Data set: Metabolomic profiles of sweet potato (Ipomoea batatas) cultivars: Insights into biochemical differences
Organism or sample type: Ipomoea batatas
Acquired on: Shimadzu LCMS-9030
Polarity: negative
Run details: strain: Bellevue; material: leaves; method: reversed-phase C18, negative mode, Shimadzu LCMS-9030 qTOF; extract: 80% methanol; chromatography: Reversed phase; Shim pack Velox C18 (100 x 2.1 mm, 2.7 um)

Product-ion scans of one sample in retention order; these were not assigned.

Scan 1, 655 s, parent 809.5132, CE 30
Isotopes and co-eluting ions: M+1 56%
809.527;100%

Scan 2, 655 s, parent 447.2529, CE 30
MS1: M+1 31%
279.232;100%

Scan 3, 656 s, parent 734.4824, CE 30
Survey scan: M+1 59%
277.217;100%|734.480;33%

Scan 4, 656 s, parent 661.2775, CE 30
152.995;100%|171.005;51%|433.240;35%

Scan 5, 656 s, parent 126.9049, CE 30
126.905;100%

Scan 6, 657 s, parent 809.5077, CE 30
272.225;100%

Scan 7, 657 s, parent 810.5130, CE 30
194.055;100%

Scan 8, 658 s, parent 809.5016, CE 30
130.939;64%|255.230;100%

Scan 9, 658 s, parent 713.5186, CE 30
279.232;100%|283.266;43%

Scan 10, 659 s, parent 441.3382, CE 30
145.030;38%|441.337;100%

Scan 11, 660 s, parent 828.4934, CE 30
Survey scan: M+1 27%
100.935;61%|130.943;100%

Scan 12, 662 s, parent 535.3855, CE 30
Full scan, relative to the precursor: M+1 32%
492.024;100%

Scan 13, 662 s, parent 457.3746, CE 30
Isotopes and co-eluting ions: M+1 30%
313.255;23%|385.315;100%|457.372;33%

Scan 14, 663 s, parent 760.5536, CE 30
145.052;8%|179.055;25%|534.489;24%|714.558;100%

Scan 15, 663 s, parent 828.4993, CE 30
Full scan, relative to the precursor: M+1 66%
100.933;25%|130.944;100%

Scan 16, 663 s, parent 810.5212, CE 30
810.523;100%

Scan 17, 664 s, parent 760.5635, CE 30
685.796;14%|714.555;100%

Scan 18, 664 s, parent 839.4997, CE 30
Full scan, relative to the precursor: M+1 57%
534.148;5%|839.501;100%

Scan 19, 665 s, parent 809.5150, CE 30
809.521;100%

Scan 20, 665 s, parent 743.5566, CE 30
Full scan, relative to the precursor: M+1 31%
265.679;13%|407.529;5%|535.497;50%|697.547;100%

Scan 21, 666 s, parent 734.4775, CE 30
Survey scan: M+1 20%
277.219;100%|696.397;10%|734.476;53%

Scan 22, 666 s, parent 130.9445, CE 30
100.933;100%

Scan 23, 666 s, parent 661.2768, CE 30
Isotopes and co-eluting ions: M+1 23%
152.995;100%|171.006;71%|255.231;52%|661.283;35%

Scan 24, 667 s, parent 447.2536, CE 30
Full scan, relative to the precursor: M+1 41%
279.233;100%

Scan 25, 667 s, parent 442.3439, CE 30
118.041;10%|145.029;22%|442.341;100%

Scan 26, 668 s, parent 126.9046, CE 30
126.907;100%

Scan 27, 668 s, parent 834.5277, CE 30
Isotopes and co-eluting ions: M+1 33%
834.523;100%|834.714;3%

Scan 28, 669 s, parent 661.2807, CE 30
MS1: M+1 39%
152.995;100%|171.007;82%

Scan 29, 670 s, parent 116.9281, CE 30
100.926;100%

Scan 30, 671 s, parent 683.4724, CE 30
134.072;5%|234.264;5%|255.234;46%|277.218;100%

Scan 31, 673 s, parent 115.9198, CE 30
100.112;100%

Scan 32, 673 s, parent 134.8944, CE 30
109.302;100%

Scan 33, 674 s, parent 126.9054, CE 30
126.904;100%

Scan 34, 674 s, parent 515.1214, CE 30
191.056;100%

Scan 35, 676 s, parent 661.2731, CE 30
152.996;100%|171.007;94%

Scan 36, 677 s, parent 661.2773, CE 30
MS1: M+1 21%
152.997;100%|171.006;55%|433.357;14%

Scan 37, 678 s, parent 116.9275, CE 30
100.924;100%

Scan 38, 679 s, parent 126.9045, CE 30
117.753;100%

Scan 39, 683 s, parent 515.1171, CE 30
173.044;88%|179.036;33%|191.057;100%

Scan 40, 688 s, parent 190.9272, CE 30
102.948;100%

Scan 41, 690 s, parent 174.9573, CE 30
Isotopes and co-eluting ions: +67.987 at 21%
102.971;100%

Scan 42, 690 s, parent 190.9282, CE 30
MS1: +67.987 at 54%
102.949;100%

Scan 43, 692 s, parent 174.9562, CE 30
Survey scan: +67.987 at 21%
118.966;100%

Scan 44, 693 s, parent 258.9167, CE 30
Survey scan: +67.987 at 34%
102.948;100%

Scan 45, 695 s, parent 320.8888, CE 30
146.961;100%

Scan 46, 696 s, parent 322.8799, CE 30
102.947;100%

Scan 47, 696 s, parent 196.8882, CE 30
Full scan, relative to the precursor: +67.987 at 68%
152.894;100%

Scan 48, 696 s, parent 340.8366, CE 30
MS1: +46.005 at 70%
181.117;95%|227.893;100%

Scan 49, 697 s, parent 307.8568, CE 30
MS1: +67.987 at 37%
129.878;100%

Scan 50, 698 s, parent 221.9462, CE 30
101.940;100%

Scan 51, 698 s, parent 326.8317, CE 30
102.949;71%|136.910;100%|146.939;42%
